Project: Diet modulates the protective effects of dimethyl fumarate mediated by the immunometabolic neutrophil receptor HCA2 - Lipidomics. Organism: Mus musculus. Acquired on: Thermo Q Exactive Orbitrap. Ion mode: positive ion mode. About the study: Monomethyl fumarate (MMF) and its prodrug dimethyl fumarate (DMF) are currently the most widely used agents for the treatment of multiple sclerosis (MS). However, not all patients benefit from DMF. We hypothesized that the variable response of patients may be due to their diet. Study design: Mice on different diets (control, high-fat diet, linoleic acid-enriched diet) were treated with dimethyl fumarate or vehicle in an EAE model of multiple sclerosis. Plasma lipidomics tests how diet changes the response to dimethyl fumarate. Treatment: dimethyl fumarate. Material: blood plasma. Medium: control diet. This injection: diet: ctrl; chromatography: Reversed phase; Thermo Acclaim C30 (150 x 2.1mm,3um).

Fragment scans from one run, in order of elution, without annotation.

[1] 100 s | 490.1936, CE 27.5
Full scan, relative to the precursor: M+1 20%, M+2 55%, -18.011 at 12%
58.8795:42 91.4190:63 91.9529:100 92.3488:54 104.2531:52 134.2381:52 134.2992:53 181.6532:55 217.8443:57 368.0891:64

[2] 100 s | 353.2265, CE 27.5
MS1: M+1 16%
84.9893:1 91.9515:1 209.8796:1 265.0491:1 276.7907:1 291.0242:1 309.0384:1 348.6573:1 353.2308:100

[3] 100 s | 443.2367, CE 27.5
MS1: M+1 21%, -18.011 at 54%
85.0287:31 91.9498:50 245.7356:35 378.9418:24 443.2433:100

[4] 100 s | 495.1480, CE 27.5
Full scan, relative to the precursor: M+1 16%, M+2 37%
91.9534:9 162.1580:5 178.8627:7 210.7577:6 255.1006:5 495.1513:100

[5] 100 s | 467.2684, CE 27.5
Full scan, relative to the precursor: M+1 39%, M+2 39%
51.9190:6 84.0583:4 91.9494:10 91.9544:5 99.1362:6 99.9479:4 129.0906:5 437.0770:5 467.2741:100

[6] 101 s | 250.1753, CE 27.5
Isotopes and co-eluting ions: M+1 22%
60.0156:2 139.9888:3 194.1203:3 209.0544:11 250.1785:100

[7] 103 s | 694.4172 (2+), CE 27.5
102.0626:12 133.0862:100 135.3017:18 149.7727:13 177.1126:20 190.3925:15 352.7882:14 542.4143:16 1209.6664:18

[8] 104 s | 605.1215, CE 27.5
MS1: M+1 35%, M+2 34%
91.9522:100 97.0245:50 142.0120:51

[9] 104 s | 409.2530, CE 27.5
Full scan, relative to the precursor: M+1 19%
91.9499:1 91.9551:1 197.1839:1 409.2574:100

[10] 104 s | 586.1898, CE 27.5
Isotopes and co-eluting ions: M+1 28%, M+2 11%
54.0119:29 57.0340:87 62.8981:29 91.9479:51 91.9532:98 93.0106:30 95.0076:73 104.1075:54 141.0917:35 184.0738:100 582.7347:34

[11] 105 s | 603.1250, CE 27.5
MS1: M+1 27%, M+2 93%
55.9315:47 91.1022:54 91.9485:100 91.9544:98 133.0865:58 170.0675:60 236.0097:57 247.2032:59 532.1823:64

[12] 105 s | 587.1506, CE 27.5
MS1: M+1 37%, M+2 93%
91.9498:24 91.9552:10 134.9214:9 186.8998:9 286.7404:9 334.3809:11 338.7751:9 565.7156:10 587.1564:100

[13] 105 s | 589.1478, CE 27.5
68.0541:6 87.0442:8 91.9491:24 91.9552:15 148.1259:9 589.1541:100

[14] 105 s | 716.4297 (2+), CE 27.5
104.4825:20 111.1619:19 114.9529:18 133.0863:100 253.3626:24 389.2899:24 1026.6094:28 1303.7734:30

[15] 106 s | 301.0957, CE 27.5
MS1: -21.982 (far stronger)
58.9601:35 91.9488:100 91.9550:60 138.0324:31 187.0768:38 204.2094:37 290.0380:44 296.3333:36

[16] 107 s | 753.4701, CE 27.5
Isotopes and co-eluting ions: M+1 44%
74.0503:8 89.0600:31 91.9484:18 91.9544:20 133.0868:11 149.1850:9 215.7676:10 433.1823:9 753.4805:100

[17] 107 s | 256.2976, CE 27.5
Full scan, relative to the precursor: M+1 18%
54.0628:1 59.8926:1 60.0811:1 68.9964:1 81.9194:1 85.1190:1 91.9504:1 122.1438:1 133.1246:1 139.8634:1 207.0851:1 256.3005:100

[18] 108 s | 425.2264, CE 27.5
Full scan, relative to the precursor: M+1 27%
53.0322:30 72.0572:42 76.0782:41 91.9499:100 91.9549:44 397.8700:50 403.9626:58

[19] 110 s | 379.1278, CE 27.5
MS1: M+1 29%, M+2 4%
91.9496:100 116.9919:38 309.1695:71

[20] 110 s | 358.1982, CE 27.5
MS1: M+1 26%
85.0285:93 91.9530:100 140.0039:27 195.2291:30 256.0760:34 346.8365:34

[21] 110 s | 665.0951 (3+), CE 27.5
177.0139:42 194.4560:45 217.6681:46 228.7081:46 240.4741:53 248.3342:47 353.5131:60 423.7840:62 438.4488:56 452.0225:74 861.7738:74 1228.6658:81 1757.5858:72 1985.4144:100

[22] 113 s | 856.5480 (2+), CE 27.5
133.0859:100 141.9706:31 177.1115:36 229.6655:29 249.3315:32 285.5960:42 307.2623:42 329.6020:34 458.7660:41 592.1799:45 889.1551:44 1020.5550:46 1200.3389:55 1240.9983:43

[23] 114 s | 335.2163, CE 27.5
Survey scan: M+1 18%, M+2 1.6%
91.9512:1 120.0823:1 204.0993:1 222.1870:1 248.8257:1 335.2202:100

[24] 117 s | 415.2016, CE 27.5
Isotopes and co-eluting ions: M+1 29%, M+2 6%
67.0168:4 85.0291:4 91.9537:10 120.0813:23 146.0610:7 175.0875:20 203.1184:90 235.0907:22 237.1065:9 253.1277:4 260.1014:4 359.1425:5 398.2259:4 415.2063:100

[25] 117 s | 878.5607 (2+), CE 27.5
133.0858:100 170.3902:29 177.1147:30 196.3085:29 228.5854:32 231.8752:33 288.6149:33 305.8640:32 307.2638:62 331.3063:33 421.9083:39 1049.5868:47 1257.1149:52 1266.8876:49

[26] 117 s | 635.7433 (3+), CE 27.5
155.8308:45 157.8015:40 163.2327:40 216.2374:55 316.7434:62 359.7668:54 416.0404:73 470.7194:69 921.0566:71 1174.3778:79 1460.1678:90 1598.1475:100

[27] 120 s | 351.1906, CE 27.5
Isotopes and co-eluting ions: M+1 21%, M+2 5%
50.9203:18 91.9506:100 172.9220:25 211.1121:25 223.2454:23 252.2382:24

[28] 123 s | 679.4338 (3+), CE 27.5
151.9842:3 215.7417:4 241.0333:5 409.8159:5 460.6176:5 519.0907:5 548.7243:5 679.4406:100 682.2194:6 846.8333:7 888.7701:7 1167.2938:8

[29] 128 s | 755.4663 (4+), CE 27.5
227.3840:8 301.2006:9 755.4752:100 1110.7472:10

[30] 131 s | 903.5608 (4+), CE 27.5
267.0374:70 307.2612:92 309.2793:98 341.7752:68 371.2279:92 587.1833:88 691.9786:100 871.5927:85 905.7830:95 1065.1152:85 1474.8073:92 1603.6669:98

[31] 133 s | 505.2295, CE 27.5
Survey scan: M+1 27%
62.0624:20 91.9528:100 146.9821:46 505.2324:54

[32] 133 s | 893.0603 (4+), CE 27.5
283.1765:45 307.2659:45 309.2797:100 327.2044:63 674.5381:53 1027.0164:65 1449.7476:67

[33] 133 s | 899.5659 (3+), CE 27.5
205.4984:36 280.7245:38 307.2646:74 309.2814:100 501.5823:54 507.8842:48

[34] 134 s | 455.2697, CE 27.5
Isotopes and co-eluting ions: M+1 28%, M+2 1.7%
120.0811:25 219.1750:100 237.1061:18 455.2737:10

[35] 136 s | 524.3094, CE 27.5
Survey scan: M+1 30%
76.0405:36 86.0964:90 91.9498:72 91.9545:40 184.0741:63 351.3055:51 474.8546:42 524.3154:100

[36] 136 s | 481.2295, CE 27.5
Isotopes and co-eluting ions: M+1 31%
81.9744:19 91.9527:38 92.9792:19 104.1073:42 135.1746:21 146.9822:72 175.0945:20 184.0736:50 226.1940:23 335.2586:30 362.8797:19 481.2308:100

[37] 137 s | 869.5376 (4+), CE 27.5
281.2472:44 295.9368:42 297.4588:42 307.2643:100 309.2801:68 338.6198:49 366.1795:46 371.2262:54 388.6320:48 1274.7720:70 1597.4036:74

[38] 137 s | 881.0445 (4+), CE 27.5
309.2798:100 509.0561:45 631.3046:44 676.4104:44 2380.3591:49

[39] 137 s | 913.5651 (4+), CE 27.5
268.6787:33 296.5403:38 307.2627:100 309.2801:78 328.4866:36 477.7817:45 518.5009:52 520.5909:45 540.2328:47 825.1281:66 1278.8434:56 1859.2229:57

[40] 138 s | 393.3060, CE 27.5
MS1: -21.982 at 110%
55.9142:13 61.9306:12 75.0507:13 91.9484:35 91.9543:30 114.9342:13 126.0529:73 268.2646:22 288.7435:15 290.2463:56 335.3046:65 336.6761:15 344.1601:15 393.3091:100

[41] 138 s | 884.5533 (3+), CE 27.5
221.1376:27 222.1968:26 232.7500:26 233.6862:26 281.2490:44 307.2642:54 309.2792:100 452.5587:35 522.3898:38 709.6052:42 1312.3268:50 1687.4880:45

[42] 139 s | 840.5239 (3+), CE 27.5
177.1125:62 214.5687:17 256.5778:22 272.7986:21 281.2482:34 282.2518:20 307.2629:35 309.2789:100 311.1974:20 323.6554:21 327.2001:30 476.7841:27 509.0492:38 1523.5256:29

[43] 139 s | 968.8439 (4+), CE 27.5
267.0489:39 309.2810:100 315.1143:39 501.1346:46 540.1291:56 544.3033:51 1329.8958:58 1610.7063:58 1814.9325:75 3347.3298:84

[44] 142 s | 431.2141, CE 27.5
91.0815:25 91.9494:37 91.9543:41 146.9825:81 225.2242:27 230.1233:34 285.2433:53 431.2155:100

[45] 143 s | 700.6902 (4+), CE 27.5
283.6882:70 295.2293:56 309.2810:68 356.0224:64 359.7454:54 447.0040:60 589.6287:65 597.1283:61 628.1342:75 794.0028:67 1064.9818:81 1281.3979:87 1936.9780:100 2321.7764:82

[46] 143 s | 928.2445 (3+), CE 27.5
227.1493:27 307.2639:100 309.2812:46 327.2021:35 449.7566:32 510.5907:51 845.5633:40 913.7868:42 1476.7668:44

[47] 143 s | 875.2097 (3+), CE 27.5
191.1893:22 208.2229:24 281.2480:100 309.2785:62 897.9011:38 961.2819:38

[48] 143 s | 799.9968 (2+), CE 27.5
113.0599:10 131.0700:9 133.0863:100 145.5462:10 155.8486:10 166.9432:9 177.1117:19 197.2147:12 258.5631:11 307.2615:16 309.2797:56 461.2281:13 897.7460:16 1029.8369:16

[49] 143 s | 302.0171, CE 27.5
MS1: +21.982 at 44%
58.3668:26 68.1616:30 69.7321:27 86.6358:34 91.9500:31 107.3666:29 112.1002:100 174.7746:36

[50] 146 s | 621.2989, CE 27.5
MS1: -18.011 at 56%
91.9521:100 157.1006:19 206.9834:21 269.2260:32 287.2384:47 361.2752:42

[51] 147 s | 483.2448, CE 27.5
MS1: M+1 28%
146.9822:32 184.0738:100 185.0775:26 337.2747:15 483.2495:4

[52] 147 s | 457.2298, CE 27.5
54.0297:14 91.9503:87 131.9641:16 146.9829:62 235.8348:18 311.2585:32 457.2330:100

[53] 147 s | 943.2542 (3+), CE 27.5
213.6698:24 248.8074:19 256.6253:22 307.2640:100 308.2667:28 309.2795:84 327.2045:25 337.7952:26 371.2315:28 961.2966:31 1874.9680:38

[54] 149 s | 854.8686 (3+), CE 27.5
177.1123:56 195.1230:16 196.5791:12 239.1497:38 243.6587:14 253.9820:16 283.1765:17 307.2646:93 308.2657:15 309.2803:100 310.2838:18 464.6828:19 819.6929:20 1649.4858:22

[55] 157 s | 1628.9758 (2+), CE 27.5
321.1270:5 401.7010:5 483.2492:54 484.2600:5 507.2498:99 531.2516:6 542.3234:87 543.3292:9 566.3242:100 566.4149:6 963.2868:6 1607.2777:7 2947.2446:8

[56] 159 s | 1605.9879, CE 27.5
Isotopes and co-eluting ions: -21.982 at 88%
146.9824:8 483.2498:100 484.2519:24 507.2496:54 508.2522:15 542.3237:60 543.3271:22 566.3236:26 567.3286:9

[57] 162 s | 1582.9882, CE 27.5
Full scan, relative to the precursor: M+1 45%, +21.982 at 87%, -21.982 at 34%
146.9817:6 184.0739:22 483.2498:100 484.2528:50 485.2548:12 502.3308:4 520.3408:20 542.3237:54 543.3259:41 544.3365:21

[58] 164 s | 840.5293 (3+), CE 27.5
177.1127:31 195.1225:6 199.0973:7 221.1389:8 239.1504:10 283.1761:13 287.1476:6 307.2646:23 308.2674:8 309.2795:100 310.2834:14 371.2295:11 860.7166:6 1069.1631:6

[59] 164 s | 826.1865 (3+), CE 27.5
175.0966:9 177.1125:30 195.1237:6 199.0965:6 239.1499:8 283.1764:11 283.2634:10 307.2636:18 309.2798:100 310.2838:18 327.2004:8 331.1790:6 730.2244:6 832.9525:5

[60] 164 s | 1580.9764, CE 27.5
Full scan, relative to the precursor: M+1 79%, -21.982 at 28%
483.2498:100 542.3236:65

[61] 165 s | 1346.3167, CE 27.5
93.1228:7 98.0684:7 104.1073:100 123.0681:8 146.0113:7 156.1079:7 199.7674:7 273.7974:8 483.2513:50 484.2537:10 507.2449:11 542.3171:23 822.6436:9 967.0387:8

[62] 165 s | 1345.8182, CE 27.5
104.1074:100 146.9822:12 483.2482:46 513.0338:8 542.3209:22 677.1376:8

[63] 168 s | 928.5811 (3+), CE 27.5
239.1506:4 283.1760:6 309.2796:100 309.3152:5 310.2835:15 327.2021:7 371.2290:5 375.2029:5 419.2304:4

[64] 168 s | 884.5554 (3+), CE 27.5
195.1236:4 221.1382:5 239.1497:6 283.1766:9 283.2641:7 309.2797:100 310.2831:24 327.2025:9 371.2282:6

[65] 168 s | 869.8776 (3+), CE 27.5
195.1234:5 221.1396:5 239.1499:6 283.1772:8 287.1494:4 307.2642:11 309.2794:100 310.2823:10 327.2042:7 331.1770:5 371.2315:5 375.2044:5 419.2304:5 463.2581:4

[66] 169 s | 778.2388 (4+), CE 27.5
239.1491:6 283.1762:6 283.2632:7 287.1489:4 309.2794:100 310.2826:20 327.2037:5 415.2560:4

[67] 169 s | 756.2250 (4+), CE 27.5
221.1381:4 239.1489:5 283.1765:7 283.2628:7 287.1502:5 309.2792:100 310.2834:17 371.2265:5 1572.1471:4

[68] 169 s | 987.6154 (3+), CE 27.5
219.1257:4 309.2793:100 310.2820:16 312.4880:4 327.2010:6 508.7580:9 632.2060:5 693.0369:5

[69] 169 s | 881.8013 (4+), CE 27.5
277.5480:6 309.2791:100 310.2831:18 327.2010:8 361.6443:6 480.5099:6 531.6364:7 727.3383:7 817.1608:8 1088.2006:8 1792.9944:10 2791.3630:11 3258.1602:14

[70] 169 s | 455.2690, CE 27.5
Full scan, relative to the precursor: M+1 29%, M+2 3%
85.0525:25 90.0376:5 120.0812:30 146.0605:16 152.0533:19 175.0871:6 189.1027:12 203.1185:53 235.0906:92 236.0984:75 237.1074:8 343.1492:6 399.2114:100 455.2733:6

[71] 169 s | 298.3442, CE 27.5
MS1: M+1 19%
74.0964:1 91.9528:1 298.3477:100

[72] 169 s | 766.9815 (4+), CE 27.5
283.1762:6 283.2628:7 287.1490:5 309.2793:100 310.2843:13 327.2020:6 371.2295:6 415.2540:6 419.2292:4

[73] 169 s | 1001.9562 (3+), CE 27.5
209.5374:7 293.6419:7 295.1761:8 307.2643:18 309.2791:100 310.2819:9 340.8858:7 371.2341:9 482.3266:31 520.3439:34 743.6851:10 868.5079:11 984.7020:10

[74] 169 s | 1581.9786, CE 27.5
113.9784:23 120.8880:27 146.9818:35 147.8035:29 188.2566:38 213.1015:31 352.4435:41 459.2465:52 483.2485:100 518.3250:48 542.3250:94 1134.1852:53

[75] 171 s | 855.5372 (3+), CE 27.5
177.1125:21 199.0976:4 239.1492:7 283.1767:8 309.2794:100 310.2824:16 327.2040:5 415.2594:4 463.2582:4

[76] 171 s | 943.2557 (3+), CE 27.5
221.1387:5 239.1491:4 283.1762:6 287.1508:4 309.2794:100 310.2827:15 327.2025:6 371.2295:5 415.2529:5 463.2549:4 507.2823:4

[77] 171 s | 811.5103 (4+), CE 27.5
239.1490:8 243.1230:4 283.1751:8 283.2641:6 287.1510:4 309.2794:100 310.2830:18 327.2017:6 331.1766:4 371.2292:6

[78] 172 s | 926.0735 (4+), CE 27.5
283.1790:10 309.2802:100 310.2822:20 327.2027:16 371.2293:11 415.2494:12 434.3143:9 514.0609:10 606.5963:10 628.3022:10 1122.0990:12 1241.2533:12 1601.8054:14 1937.4232:13

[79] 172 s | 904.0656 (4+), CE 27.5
283.1754:10 292.7602:7 309.2802:100 310.2839:28 327.2013:13 371.2297:11 415.2583:15

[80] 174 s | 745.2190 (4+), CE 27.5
221.1389:6 239.1486:5 283.1761:8 283.2639:9 309.2794:100 310.2821:16 327.2021:5 331.1753:6 371.2287:5 1167.1349:4 1925.0980:4 2007.5618:4

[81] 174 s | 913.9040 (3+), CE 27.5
239.1497:5 283.1753:7 307.2652:5 309.2795:100 310.2827:25 327.2036:6 371.2271:7

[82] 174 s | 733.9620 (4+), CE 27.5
221.1378:5 239.1497:7 283.1760:6 283.2636:8 309.2793:100 309.3152:6 310.2825:18 327.2022:5 371.2276:4 415.2560:6 971.9650:5 1091.3081:4

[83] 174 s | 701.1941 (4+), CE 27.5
195.1236:6 196.9816:7 243.3119:8 256.1123:7 283.2650:23 309.2795:100 310.2837:16 327.2030:12 360.5319:8 374.7379:8 375.2057:8 420.3278:9 494.0086:8 546.0517:8

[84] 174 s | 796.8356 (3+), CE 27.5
175.0961:5 177.1125:24 221.1389:5 239.1499:8 283.1764:7 283.2640:9 309.2795:100 310.2829:26 327.2028:5 371.2277:5 375.2001:5 415.2549:4 518.3223:4 1870.3148:4

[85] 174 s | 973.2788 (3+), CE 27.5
309.2794:100 310.2826:25 327.2019:5 371.2271:5 463.2560:4

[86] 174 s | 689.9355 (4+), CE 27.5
235.1979:13 241.2521:13 309.2794:100 310.2825:22 508.0679:18 539.7913:17 1798.9977:24 1920.1478:21

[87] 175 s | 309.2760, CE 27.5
91.9493:53 91.9552:41 164.1705:17 177.2159:21 302.8164:20 309.2799:100

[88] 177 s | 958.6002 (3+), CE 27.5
283.1761:5 307.2641:5 309.2794:100 310.2830:23 371.2296:5

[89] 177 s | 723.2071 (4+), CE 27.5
239.1495:7 243.1231:5 283.1762:6 283.2644:8 309.2794:100 310.2821:19 327.2018:4 371.2245:5 519.3187:4 742.6799:5 1330.6851:5 1398.6465:4 1515.8787:5 2714.8733:5

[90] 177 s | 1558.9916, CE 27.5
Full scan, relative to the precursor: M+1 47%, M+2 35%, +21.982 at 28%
146.9817:32 233.3032:9 246.5455:10 249.2179:9 278.5977:11 285.8430:10 313.2717:12 433.4701:12 459.2496:97 509.2674:52 518.3226:100 568.3407:28 619.4067:11 968.5188:11

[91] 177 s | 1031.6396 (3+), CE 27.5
309.2796:100 310.2842:16 365.0405:8 434.9514:9 475.2255:24 476.2287:31 477.2239:39 534.3002:30 535.3043:55 536.3012:66 636.3869:10 2182.4209:12 2209.8699:12 2395.8208:13
